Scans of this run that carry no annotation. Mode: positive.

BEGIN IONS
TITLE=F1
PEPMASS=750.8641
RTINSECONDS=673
475.307 999
447.294 988
446.287 967
679.457 877
467.310 874
504.327 868
117.096 860
417.267 807
438.289 792
562.371 787
END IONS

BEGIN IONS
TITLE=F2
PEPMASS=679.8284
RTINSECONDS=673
447.294 999
505.335 906
117.095 760
563.377 695
621.419 661
389.252 636
438.290 626
175.137 575
409.268 553
496.331 501
END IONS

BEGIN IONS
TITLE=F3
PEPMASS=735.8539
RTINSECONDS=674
117.095 999
424.274 993
687.139 883
175.136 842
453.298 815
482.316 801
447.294 795
467.311 790
438.291 788
679.459 777
END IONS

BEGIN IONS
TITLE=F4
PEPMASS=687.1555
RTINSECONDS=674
679.461 999
447.294 952
438.290 868
621.419 838
467.310 827
505.335 769
563.377 756
409.269 754
496.331 664
389.253 659
END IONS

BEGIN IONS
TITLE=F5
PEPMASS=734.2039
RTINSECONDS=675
117.096 999
686.804 933
687.139 908
687.473 816
453.297 812
447.295 800
175.137 794
482.316 761
424.275 698
709.475 693
END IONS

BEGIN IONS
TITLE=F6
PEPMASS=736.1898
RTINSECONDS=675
467.312 999
687.141 947
453.296 917
679.463 894
409.270 867
117.095 867
482.317 856
438.290 852
447.294 849
511.338 781
END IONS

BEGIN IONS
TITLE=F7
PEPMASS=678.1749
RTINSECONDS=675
447.294 999
438.290 939
389.252 835
505.336 828
117.095 803
674.950 746
409.269 732
563.377 679
674.698 620
467.311 619
END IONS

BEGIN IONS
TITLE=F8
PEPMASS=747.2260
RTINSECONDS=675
504.329 999
447.294 964
117.096 957
475.308 932
175.136 925
737.503 821
467.311 820
409.268 805
679.463 769
505.334 767
END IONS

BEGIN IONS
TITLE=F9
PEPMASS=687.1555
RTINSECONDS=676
679.463 999
447.295 991
621.420 867
438.291 848
467.312 830
505.337 824
409.270 813
563.378 789
496.332 750
389.254 699
END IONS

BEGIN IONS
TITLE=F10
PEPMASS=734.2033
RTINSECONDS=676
117.096 999
453.297 689
447.296 678
679.464 646
709.471 623
438.290 608
389.254 599
424.274 597
505.335 592
175.136 588
END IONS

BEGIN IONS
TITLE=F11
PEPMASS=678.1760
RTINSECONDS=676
447.295 999
674.952 914
674.703 878
117.095 841
438.291 792
467.311 788
505.337 729
389.254 711
563.379 702
409.271 625
END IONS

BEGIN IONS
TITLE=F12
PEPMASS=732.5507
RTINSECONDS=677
424.275 999
453.295 925
409.270 911
482.317 907
117.095 902
447.293 840
621.420 820
679.460 801
175.137 799
395.253 791
END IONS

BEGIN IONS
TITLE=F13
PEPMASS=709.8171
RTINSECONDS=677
687.140 999
686.805 903
687.475 653
706.486 416
687.810 365
706.821 328
706.151 245
707.153 194
688.142 120
707.719 99
END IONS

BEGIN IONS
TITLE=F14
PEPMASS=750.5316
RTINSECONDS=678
504.330 999
447.296 995
505.335 984
417.268 968
475.310 909
737.505 907
621.420 875
467.312 871
389.255 867
117.096 866
END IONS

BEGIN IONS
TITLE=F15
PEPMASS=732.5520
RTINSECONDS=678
482.318 999
453.297 981
424.278 881
438.292 865
117.096 863
540.359 808
419.265 767
467.314 760
447.297 755
389.254 741
END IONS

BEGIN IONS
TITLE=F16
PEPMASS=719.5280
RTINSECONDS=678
716.491 999
716.157 749
117.096 672
505.339 631
716.825 624
447.296 571
460.303 519
563.380 515
679.464 512
621.421 493
END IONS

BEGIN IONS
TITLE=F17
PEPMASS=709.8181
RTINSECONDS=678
686.806 999
687.142 980
706.488 855
687.476 742
706.822 695
706.153 502
707.156 323
687.809 300
707.485 142
688.144 131
END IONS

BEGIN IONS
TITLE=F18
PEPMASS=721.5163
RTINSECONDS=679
460.304 999
438.291 979
701.816 941
117.096 859
701.481 854
402.264 804
409.269 796
467.313 795
447.296 764
489.326 762
END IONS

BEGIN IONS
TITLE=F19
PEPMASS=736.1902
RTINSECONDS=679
453.295 999
467.313 817
424.276 785
679.465 770
438.292 744
482.318 738
117.096 709
447.295 675
540.360 666
496.333 663
END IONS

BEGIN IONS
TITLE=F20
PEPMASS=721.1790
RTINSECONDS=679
431.284 999
489.325 898
447.296 883
679.462 825
467.313 809
117.096 796
438.292 796
460.307 789
389.252 747
505.338 729
END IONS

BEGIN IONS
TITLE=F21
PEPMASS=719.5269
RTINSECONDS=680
431.281 999
505.336 935
117.096 917
447.295 906
679.464 899
489.324 860
438.292 830
665.448 824
621.421 819
460.305 816
END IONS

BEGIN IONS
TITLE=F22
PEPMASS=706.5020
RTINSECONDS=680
687.142 999
686.806 859
687.475 551
687.810 282
438.290 244
447.296 236
679.462 204
409.271 203
467.313 195
496.332 188
END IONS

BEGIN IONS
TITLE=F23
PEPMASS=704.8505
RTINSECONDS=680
701.816 999
701.481 632
702.152 620
686.807 359
687.141 326
702.487 318
687.477 137
702.819 121
679.462 109
438.290 103
END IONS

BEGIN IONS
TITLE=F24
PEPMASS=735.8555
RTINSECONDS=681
482.317 999
453.297 987
117.096 975
438.292 882
447.296 865
467.313 781
424.275 778
409.270 764
621.420 755
679.461 746
END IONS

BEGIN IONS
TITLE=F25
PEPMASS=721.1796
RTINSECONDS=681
489.324 999
431.285 894
447.295 884
460.305 855
467.311 827
438.292 788
409.271 771
433.278 762
679.461 760
389.253 755
END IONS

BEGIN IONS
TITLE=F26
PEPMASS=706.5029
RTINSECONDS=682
687.141 999
686.806 892
687.474 534
467.310 419
679.462 392
438.292 382
447.294 377
496.334 362
505.337 349
409.270 328
END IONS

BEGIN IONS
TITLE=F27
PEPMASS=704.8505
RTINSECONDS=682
701.816 999
702.150 705
701.479 668
687.140 437
686.803 414
679.464 300
447.296 299
467.311 297
702.484 296
438.292 284
END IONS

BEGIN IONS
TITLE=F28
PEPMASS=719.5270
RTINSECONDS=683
117.095 999
447.292 912
679.459 892
433.279 880
431.280 874
621.421 866
505.336 820
467.313 773
491.320 770
460.303 768
END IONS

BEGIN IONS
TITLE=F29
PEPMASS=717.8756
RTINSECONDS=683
460.303 999
117.095 857
489.322 849
447.294 815
438.290 785
433.278 783
679.460 774
431.281 771
467.309 763
496.332 718
END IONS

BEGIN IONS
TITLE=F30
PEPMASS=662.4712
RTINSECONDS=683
117.094 999
659.937 973
505.331 801
395.254 685
621.406 683
475.307 675
133.089 643
533.350 638
175.136 635
563.366 635
END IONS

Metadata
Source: Mus musculus
Acquired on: impact
Preparation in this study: Frozen fecal pellets extracted with 50% methanol; reverse-phase C18 LC-MS on a Bruker maXis Impact QTOF, ESI positive mode.
This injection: extract: 50% methanol; health: healthy; method: LC-MS C18 positive ESI, maXis Impact; time: day 17 post-infection; latitude and longitude as deposited: 32.84 N, 117.26 W; material: feces; treatment: uninfected control; infection phase: post
Tags: Chagas, fecal, Trypanosoma cruzi
